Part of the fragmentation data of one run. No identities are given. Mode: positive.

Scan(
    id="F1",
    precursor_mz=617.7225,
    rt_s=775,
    mz=np.array([191.8658,252.2719,312.1255,313.1153,334.9615,354.0215,354.8031,360.9943,365.2476,374.8343,391.1470,393.0531,436.1466,440.1780,464.3658,475.1782,555.2720,557.3106,570.2119,570.5299,600.0842,601.3945]),
    intensity=np.array([0.58,0.49,0.65,0.97,0.66,0.29,0.29,0.77,0.57,0.26,0.90,0.36,0.35,0.56,0.31,1.00,0.64,0.39,0.64,0.39,0.25,0.26])
)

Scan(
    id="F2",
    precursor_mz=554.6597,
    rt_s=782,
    mz=np.array([270.0811,271.0974,282.9593,283.2246,298.0303,299.1463,300.0217,310.9959,311.2783,312.2150,326.1781,330.3644,331.1109,370.9281,397.0938,464.3019,508.1511,509.2405,514.8036,536.5842,538.3954]),
    intensity=np.array([0.57,0.34,0.45,0.15,0.43,0.33,0.38,1.00,0.47,0.11,0.20,0.07,0.04,0.23,0.01,0.16,0.30,0.44,0.37,0.20,0.12])
)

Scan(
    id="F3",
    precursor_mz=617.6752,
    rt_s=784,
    mz=np.array([245.0217,274.3033,296.9280,307.0847,312.1872,320.0535,332.9319,333.2058,340.0845,345.9294,361.1153,374.0221,409.0530,434.8967,486.2426,529.2723,536.4283,545.5217,571.5532,577.6785,589.3676,599.4590]),
    intensity=np.array([0.19,0.31,0.40,0.34,0.45,0.36,0.36,0.26,0.61,0.27,0.23,0.30,0.35,0.49,0.23,0.21,1.00,0.24,0.27,0.59,0.30,0.30])
)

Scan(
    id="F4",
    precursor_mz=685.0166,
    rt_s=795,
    mz=np.array([282.1174,369.0710,606.3099,630.4905,631.6471,648.4363,648.7693,649.3253,649.5486,650.5855,666.6064,666.9088,667.6001,667.9991,668.6060]),
    intensity=np.array([0.02,0.01,0.01,0.02,0.02,0.03,0.04,0.03,0.03,0.01,1.00,0.06,0.41,0.01,0.17])
)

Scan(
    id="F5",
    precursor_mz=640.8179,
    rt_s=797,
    mz=np.array([283.1600,284.1155,303.0220,311.0904,313.0225,322.1155,371.0210,473.2422,482.1158,483.1165,541.3458,559.2460,565.3977,582.3656,595.1470,597.3354,597.5280,622.5371,623.3359,624.1783,624.4662,639.1473]),
    intensity=np.array([1.00,0.07,0.09,0.33,0.09,0.07,0.12,0.15,0.13,0.10,0.08,0.19,0.08,0.18,0.13,0.08,0.09,0.24,0.10,0.11,0.08,0.06])
)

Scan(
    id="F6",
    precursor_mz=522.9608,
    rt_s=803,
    mz=np.array([256.9890,268.0218,269.2404,270.1783,271.1653,296.1524,296.3004,298.2098,298.6928,299.1858,337.9908,390.8656,405.0528,478.3968,504.3351]),
    intensity=np.array([0.01,0.04,0.02,1.00,0.22,0.07,0.03,0.87,0.02,0.15,0.06,0.03,0.02,0.03,0.07])
)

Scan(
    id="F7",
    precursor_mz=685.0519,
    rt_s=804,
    mz=np.array([282.0991,283.1348,384.1813,426.2877,427.0121,515.1912,631.6575,648.5454,649.4579,649.7985,650.5552,666.6169,666.8381,667.6282,668.6263]),
    intensity=np.array([0.04,0.01,0.01,0.01,0.02,0.02,0.01,0.07,0.05,0.01,0.04,1.00,0.08,0.48,0.18])
)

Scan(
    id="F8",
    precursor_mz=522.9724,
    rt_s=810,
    mz=np.array([177.0219,263.1156,266.9850,270.2542,280.8658,298.2050,299.3038,300.3033,477.0533,496.1184]),
    intensity=np.array([0.26,0.25,0.04,0.86,0.37,1.00,0.29,0.11,0.35,0.19])
)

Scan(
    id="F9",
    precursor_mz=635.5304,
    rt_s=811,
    mz=np.array([278.1161,280.7112,301.0529,310.1467,328.0223,363.0529,379.0842,381.3369,395.1486,405.0837,427.0840,463.2716,490.2712,551.8339,552.8665,580.1552,600.4903,616.4910,617.3032,617.4938,618.6156,619.4397]),
    intensity=np.array([0.40,0.48,0.64,0.25,0.79,0.33,0.31,0.35,0.43,0.36,0.23,0.23,0.27,0.26,0.33,0.22,0.21,0.70,0.31,1.00,0.27,0.26])
)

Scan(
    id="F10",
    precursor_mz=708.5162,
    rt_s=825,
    mz=np.array([283.0974,436.0533,444.1088,445.0648,450.8033,472.1370,488.0617,490.1552,506.2094,535.3037,607.2768,608.2377,609.6158,647.4410,662.9259,663.3835,664.3411,664.5485,689.7625,691.3033,693.3027,706.5113]),
    intensity=np.array([0.05,0.08,0.97,0.27,0.05,0.11,0.06,0.12,0.08,0.06,0.37,0.12,0.07,0.05,0.05,1.00,0.29,0.07,0.07,0.06,0.14,0.15])
)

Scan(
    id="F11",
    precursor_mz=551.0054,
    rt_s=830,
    mz=np.array([244.9279,265.9281,290.9916,293.9594,296.2664,298.1557,298.9926,299.1822,329.1240,376.9904,395.0227,459.2683,467.2406,469.0407,483.3650,520.2097,531.2390,532.2710,535.2717]),
    intensity=np.array([0.04,0.09,0.14,0.09,0.02,1.00,0.07,0.14,0.03,0.05,0.17,0.01,0.16,0.04,0.02,0.05,0.02,0.04,0.03])
)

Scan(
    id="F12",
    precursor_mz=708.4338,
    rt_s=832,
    mz=np.array([255.2037,262.9594,283.1080,284.0216,285.9911,444.0930,445.1479,472.1576,490.2408,497.1469,557.1160,563.3970,607.2736,608.1793,623.5533,625.2108,627.2402,628.3361,663.3679,664.3768,693.2925,706.4961]),
    intensity=np.array([0.09,0.08,0.36,0.07,0.08,0.25,0.28,0.09,0.14,0.10,0.07,0.07,0.14,0.15,0.09,0.21,0.21,0.17,1.00,0.54,0.09,0.20])
)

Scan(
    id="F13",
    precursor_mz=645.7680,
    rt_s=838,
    mz=np.array([220.9596,329.2095,332.8655,334.0841,359.0529,365.9906,394.2091,397.8658,419.9903,422.8344,457.1782,489.1467,502.0531,513.1477,563.1157,563.4326,565.2461,573.2135,587.1780,626.3026,628.5842,629.6154]),
    intensity=np.array([0.45,0.73,0.43,0.67,0.50,0.66,0.76,0.51,0.60,0.39,1.00,0.74,0.44,0.49,0.57,0.56,0.49,0.43,0.60,0.41,0.64,0.99])
)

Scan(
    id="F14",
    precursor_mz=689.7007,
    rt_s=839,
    mz=np.array([283.1470,366.9602,370.3343,382.1154,389.0217,390.1159,431.0216,495.1157,503.2422,515.1783,559.2653,571.3042,579.4598,588.6153,606.0868,607.2719,608.2574,615.3348,646.5218,653.6156,663.1783,672.4302]),
    intensity=np.array([0.65,0.46,0.75,0.79,0.85,0.50,0.45,0.44,1.00,0.50,0.51,0.65,0.95,0.64,0.75,0.44,0.93,0.50,0.45,0.56,0.74,0.86])
)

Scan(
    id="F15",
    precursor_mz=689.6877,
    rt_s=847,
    mz=np.array([295.3032,305.8354,311.1426,312.3029,448.1780,489.2744,505.1781,517.1152,534.2092,542.3973,545.3340,573.3347,577.0532,607.3140,608.3302,617.2721,628.4905,634.2100,660.3036,671.2299,673.4467,679.0970]),
    intensity=np.array([0.73,0.63,0.52,0.51,0.38,0.53,0.36,0.38,0.45,0.43,0.45,0.57,0.69,0.40,0.54,0.53,0.36,0.53,0.45,0.53,1.00,0.53])
)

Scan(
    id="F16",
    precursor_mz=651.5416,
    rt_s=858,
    mz=np.array([263.1783,283.0833,296.9597,298.1354,367.0379,394.1052,455.2052,492.1107,513.3816,593.3375,613.5527,614.4913,617.3615,619.3636]),
    intensity=np.array([1.00,0.30,0.83,0.05,0.55,0.77,0.15,0.17,0.84,0.38,0.32,0.41,0.11,0.26])
)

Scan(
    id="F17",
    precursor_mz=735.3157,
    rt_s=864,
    mz=np.array([385.0793,386.0811,501.2099,502.2077,503.1488,503.3141,515.1366,516.1818,517.1581,518.4067,519.1865,520.1631,533.2003,534.1649,652.2117,652.5307,653.2707,654.2634,655.2865,731.5213,732.5881,733.5967]),
    intensity=np.array([0.31,0.07,0.72,0.41,0.05,0.04,0.05,0.06,0.09,0.04,0.71,0.28,0.04,0.06,0.04,0.03,1.00,0.60,0.13,0.09,0.04,0.07])
)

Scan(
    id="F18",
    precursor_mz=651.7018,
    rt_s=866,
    mz=np.array([185.0218,234.8655,296.0222,324.8968,367.0844,370.9906,381.0757,395.1362,427.1781,436.0541,447.0163,517.0468,521.4592,527.2098,568.0357,575.0844,579.3970,615.4857,633.4871,633.6889,634.3651,650.0850]),
    intensity=np.array([0.43,0.31,0.24,0.31,0.30,0.36,0.29,1.00,0.38,0.16,0.29,0.28,0.23,0.14,0.40,0.15,0.51,0.14,0.65,0.15,0.21,0.35])
)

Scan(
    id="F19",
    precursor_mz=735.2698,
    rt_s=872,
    mz=np.array([477.2066,480.4127,501.0708,502.1633,503.1441,519.1914,519.6173,566.3971,593.3350,600.4283,645.4904,653.2236,654.1748,654.4050,655.1348,663.2112,669.4650,678.4278,688.3978,697.5220,716.5045,733.4266]),
    intensity=np.array([0.19,0.10,0.16,0.15,0.14,0.24,0.20,0.13,0.22,0.33,0.18,0.11,1.00,0.37,0.15,0.11,0.12,0.13,0.18,0.22,0.30,0.80])
)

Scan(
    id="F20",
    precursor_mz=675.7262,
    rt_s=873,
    mz=np.array([234.1439,283.1186,292.0220,325.8973,395.2721,418.0528,418.8778,419.1223,422.9904,439.2733,480.1472,508.7748,531.3818,548.4283,549.9593,563.1817,564.3033,618.1467,620.2072,630.4222,644.3657,656.5223]),
    intensity=np.array([0.29,1.00,0.23,0.45,0.24,0.32,0.33,0.24,0.21,0.21,0.22,0.44,0.20,0.20,0.35,0.21,0.33,0.23,0.20,0.19,0.29,0.20])
)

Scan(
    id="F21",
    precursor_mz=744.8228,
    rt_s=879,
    mz=np.array([461.9471,603.3260,607.3203,608.3234,609.3160,642.3347,662.4506,663.3936,663.9981,664.3406,664.6917,665.4439,675.3452,676.3401,677.2183]),
    intensity=np.array([0.01,0.01,0.09,0.03,0.02,0.01,0.02,1.00,0.06,0.54,0.02,0.10,0.11,0.03,0.02])
)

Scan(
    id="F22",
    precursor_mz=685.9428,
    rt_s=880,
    mz=np.array([341.2725,376.0538,435.9284,437.1783,484.4283,506.1478,515.3754,559.3038,589.2101,615.3034,616.4279,630.1786,641.6172,648.4044,653.4279,665.6475,666.6567,666.9212,667.1232,667.5757,668.3870,681.3654]),
    intensity=np.array([0.34,0.59,0.35,0.23,0.39,0.26,0.87,0.26,0.28,0.22,0.38,0.28,0.48,0.28,0.23,0.33,1.00,0.26,0.85,0.24,0.30,0.25])
)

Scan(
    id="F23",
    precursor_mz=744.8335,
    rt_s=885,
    mz=np.array([551.1398,607.2641,607.4594,608.2270,609.2753,662.7111,663.3501,663.7692,664.3254,664.9329,665.3685,665.5007,675.6793,739.3965]),
    intensity=np.array([0.01,0.11,0.01,0.03,0.02,0.01,1.00,0.02,0.34,0.04,0.11,0.02,0.01,0.01])
)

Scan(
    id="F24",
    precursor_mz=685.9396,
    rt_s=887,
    mz=np.array([196.0218,269.9595,328.9911,385.4290,431.1465,488.2719,491.1507,542.3328,559.1158,582.3021,603.4181,612.3034,638.8325,640.3962,660.4601,665.4597,666.3973,666.6436,667.8610,668.6564,683.4272,684.4280]),
    intensity=np.array([0.31,0.32,0.20,0.59,0.19,0.45,0.17,0.17,0.20,0.16,0.50,0.63,0.13,0.14,0.24,0.49,0.39,0.70,0.08,1.00,0.13,0.59])
)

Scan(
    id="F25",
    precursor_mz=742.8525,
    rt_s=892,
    mz=np.array([551.2429,607.2960,608.2607,609.2814,663.3561,663.7111,664.3559,664.5363,665.3964,728.5221]),
    intensity=np.array([0.02,0.14,0.08,0.01,1.00,0.02,0.34,0.04,0.06,0.01])
)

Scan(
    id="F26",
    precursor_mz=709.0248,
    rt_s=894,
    mz=np.array([551.2295,607.3254,608.3271,609.3702,641.4850,662.6484,662.8533,663.3909,664.3480,665.3860]),
    intensity=np.array([0.04,0.25,0.09,0.03,0.02,0.01,0.02,1.00,0.36,0.05])
)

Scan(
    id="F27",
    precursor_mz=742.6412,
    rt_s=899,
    mz=np.array([409.2095,463.1153,489.1164,552.4926,607.2576,608.1714,608.8054,663.3860,664.3488,665.3876,682.5847,686.2095]),
    intensity=np.array([0.01,0.01,0.02,0.01,0.11,0.05,0.01,1.00,0.30,0.02,0.01,0.03])
)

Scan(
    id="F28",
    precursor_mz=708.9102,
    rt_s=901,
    mz=np.array([393.0846,509.2717,607.3078,607.9532,608.3242,608.7621,609.2660,618.4281,641.3595,641.5751,662.8710,663.3331,663.7425,664.3412,664.6826,664.9947,665.3341,692.5219,707.3829]),
    intensity=np.array([0.02,0.01,0.26,0.02,0.15,0.01,0.02,0.01,0.05,0.01,0.03,1.00,0.08,0.39,0.02,0.01,0.07,0.01,0.06])
)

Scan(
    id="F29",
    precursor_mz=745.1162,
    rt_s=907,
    mz=np.array([291.9914,337.1465,441.2718,489.1781,490.0575,496.2092,510.1855,512.2405,544.1172,602.2542,608.3557,621.3741,663.3086,663.4775,664.3690,664.7449,665.2762,665.5124,683.5214,728.3030,729.2808,740.7270]),
    intensity=np.array([0.03,0.03,0.03,0.05,0.05,0.04,0.04,0.03,0.04,0.03,0.08,0.05,0.15,0.13,1.00,0.06,0.16,0.12,0.03,0.05,0.04,0.03])
)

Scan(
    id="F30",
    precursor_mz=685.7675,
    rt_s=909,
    mz=np.array([309.0844,372.0217,440.8975,447.0526,450.2097,466.2238,487.2407,501.3031,502.3341,504.1154,513.1790,534.2094,597.0531,602.0850,616.4324,618.4597,622.2712,628.3756,640.1484,666.5362,667.4976,668.4058]),
    intensity=np.array([0.11,0.14,0.10,0.11,0.20,0.10,0.23,0.13,0.10,0.11,0.11,0.14,0.23,0.12,1.00,0.11,0.11,0.13,0.17,0.43,0.13,0.25])
)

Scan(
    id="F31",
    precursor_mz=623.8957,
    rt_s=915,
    mz=np.array([248.8654,315.8968,340.1782,350.0843,367.0825,369.0529,382.2054,408.8661,474.2077,480.2096,521.1786,547.4904,564.0833,570.2085,575.9484,577.2409,589.3032,605.6468]),
    intensity=np.array([0.30,0.46,0.46,0.20,0.14,0.18,0.36,0.35,0.11,0.37,0.20,0.15,0.09,0.22,0.03,0.56,0.24,1.00])
)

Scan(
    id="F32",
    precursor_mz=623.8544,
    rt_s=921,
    mz=np.array([265.0844,273.0485,286.8640,367.0511,396.1787,413.0217,441.0844,487.0215,513.2383,519.1592,566.3970,579.0842,594.3026,606.3079,606.5614,609.3313,622.3290]),
    intensity=np.array([0.37,0.07,0.08,1.00,0.58,0.36,0.16,0.32,0.09,0.37,0.30,0.29,0.16,0.50,0.30,0.06,0.24])
)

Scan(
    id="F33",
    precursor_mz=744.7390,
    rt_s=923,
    mz=np.array([463.0070,476.0248,489.0384,489.2165,490.4284,501.1781,505.2405,510.1786,511.1947,575.2133,603.4141,604.3967,608.1244,647.6781,664.3338,664.5933,665.3330,670.6156,685.2092,700.3931,727.2720,742.4700]),
    intensity=np.array([0.24,0.15,0.10,0.08,0.14,0.10,0.11,0.09,0.09,0.11,0.09,0.08,0.10,0.09,1.00,0.15,0.47,0.09,0.09,0.11,0.17,0.20])
)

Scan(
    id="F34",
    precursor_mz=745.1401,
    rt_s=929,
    mz=np.array([420.0842,464.0841,481.4602,489.1951,494.2547,508.9943,510.3706,511.1946,572.3657,604.4286,608.2457,609.2294,644.4904,663.4496,664.0898,664.4125,665.3018,685.5221,699.3986,727.8409,743.2634,743.5613]),
    intensity=np.array([0.09,0.10,0.18,0.34,0.18,0.26,0.22,0.23,0.26,0.10,0.26,0.33,0.15,0.18,0.30,1.00,0.31,0.23,0.21,0.25,0.24,0.14])
)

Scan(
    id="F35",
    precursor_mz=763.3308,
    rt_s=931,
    mz=np.array([246.8974,318.1782,366.0551,413.1035,414.1476,421.9911,505.3177,523.2404,529.3964,530.1672,626.1780,644.6470,647.3032,663.8707,680.2631,682.3827,682.5798,683.2695,700.8538,717.5487,746.6155,761.5342]),
    intensity=np.array([0.28,0.24,0.29,0.37,0.77,0.22,0.21,0.18,0.24,0.52,0.20,0.20,0.25,0.20,0.21,1.00,0.54,0.25,0.42,0.38,0.22,0.51])
)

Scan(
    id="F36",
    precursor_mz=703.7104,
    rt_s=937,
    mz=np.array([227.1781,309.2421,361.3367,363.9600,375.8983,388.8642,389.1192,389.8805,406.1157,446.9141,461.1166,470.0851,521.4290,546.0213,576.1155,578.2714,589.3423,608.4612,622.3341,658.4908,684.5532,686.4612]),
    intensity=np.array([0.24,0.84,0.40,0.41,0.24,0.22,0.32,0.51,0.34,1.00,0.38,0.32,0.33,0.40,0.32,0.44,0.50,0.57,0.63,0.25,0.39,0.25])
)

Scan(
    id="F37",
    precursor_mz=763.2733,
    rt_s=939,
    mz=np.array([295.1180,297.3030,452.1154,483.0908,507.0899,519.2094,534.0544,593.4591,601.5437,605.4918,633.4290,639.2094,639.4691,643.4597,682.3434,683.0463,704.4595,715.3658,716.3676,744.0530,744.4053,761.4101]),
    intensity=np.array([0.46,0.28,0.54,0.43,0.47,0.48,0.46,0.46,0.56,0.72,0.27,0.42,0.26,0.28,1.00,0.63,0.51,0.49,0.28,0.46,0.29,0.36])
)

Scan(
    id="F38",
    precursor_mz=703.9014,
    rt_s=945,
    mz=np.array([242.8640,256.9133,262.8728,263.1383,284.8528,418.9893,419.9632,421.0240,517.2091,525.2761,525.9990,569.2742,569.6322,570.2712,571.1466,621.3241,621.6564,622.4894,623.3767,657.3632,686.2503,702.3513]),
    intensity=np.array([0.04,0.03,0.07,0.04,0.03,0.70,0.12,0.04,0.03,0.04,0.02,1.00,0.07,0.38,0.03,0.10,0.03,0.04,0.04,0.03,0.03,0.03])
)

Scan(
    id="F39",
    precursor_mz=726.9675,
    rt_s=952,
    mz=np.array([386.9933,479.0219,489.2717,493.2743,508.1784,543.1837,545.2386,547.1542,547.9968,561.1002,641.1763,644.6987,647.4387,663.4381,665.5020,680.6384,681.3334,682.3589,683.0876,683.3953,696.7098,725.4568]),
    intensity=np.array([0.03,0.02,0.03,0.03,0.03,0.04,0.05,0.05,0.02,0.02,0.09,0.04,0.17,0.05,0.05,0.07,1.00,0.50,0.02,0.07,0.02,0.12])
)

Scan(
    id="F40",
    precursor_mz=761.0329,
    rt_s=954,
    mz=np.array([251.1783,308.8365,411.2176,413.1601,543.1736,548.2717,561.2330,561.6533,615.3038,619.1783,677.3926,681.3663,681.7988,682.3423,682.6340,683.3677,692.5001,719.3972,742.8372,744.6471]),
    intensity=np.array([0.01,0.02,0.01,0.03,0.01,0.01,0.04,0.01,0.02,0.01,0.01,1.00,0.01,0.35,0.02,0.10,0.03,0.01,0.01,0.01])
)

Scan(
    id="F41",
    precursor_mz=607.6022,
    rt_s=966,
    mz=np.array([254.9902,267.0217,339.3329,340.3921,397.0217,452.0529,495.0844,506.2112,525.1155,535.1160,552.3346,563.3030,591.2393,591.5573]),
    intensity=np.array([0.28,0.33,0.10,0.04,0.18,0.21,0.54,0.22,1.00,0.18,0.18,0.47,0.13,0.12])
)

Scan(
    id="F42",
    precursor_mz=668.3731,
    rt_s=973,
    mz=np.array([220.7712,305.2409,331.0218,373.9286,449.7963,510.9593,530.3674,531.3645,579.2097,585.9619,586.3731,587.3337,587.8529,588.3406,589.3760,597.3029,664.4932,666.4288]),
    intensity=np.array([0.01,0.02,0.02,0.02,0.01,0.01,0.02,0.02,0.01,0.02,0.54,1.00,0.04,0.25,0.02,0.01,0.03,0.01])
)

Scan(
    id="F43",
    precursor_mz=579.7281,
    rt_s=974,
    mz=np.array([226.8766,227.7718,265.8657,288.8660,296.0220,302.9293,309.9788,372.1780,385.1181,389.8096,389.9613,463.6788,496.1453,498.1784,561.1140]),
    intensity=np.array([1.00,0.36,0.58,0.59,0.67,0.18,0.05,0.76,0.53,0.68,0.20,0.79,0.22,0.62,0.21])
)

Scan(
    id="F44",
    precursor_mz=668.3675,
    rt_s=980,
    mz=np.array([218.9594,259.0539,283.1461,306.8643,314.0528,358.9590,368.8958,485.1445,497.3015,499.1828,512.4708,535.1465,554.2098,586.3165,587.3786,588.2396,589.6464,621.9283,622.3383,652.4905,666.3920,666.8076]),
    intensity=np.array([0.09,0.21,0.31,0.07,0.14,0.07,0.07,0.06,0.07,0.15,0.09,0.21,0.24,1.00,0.48,0.39,0.14,0.20,0.08,0.46,0.19,0.09])
)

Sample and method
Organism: Fungi
Mass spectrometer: amaZon X
Preparation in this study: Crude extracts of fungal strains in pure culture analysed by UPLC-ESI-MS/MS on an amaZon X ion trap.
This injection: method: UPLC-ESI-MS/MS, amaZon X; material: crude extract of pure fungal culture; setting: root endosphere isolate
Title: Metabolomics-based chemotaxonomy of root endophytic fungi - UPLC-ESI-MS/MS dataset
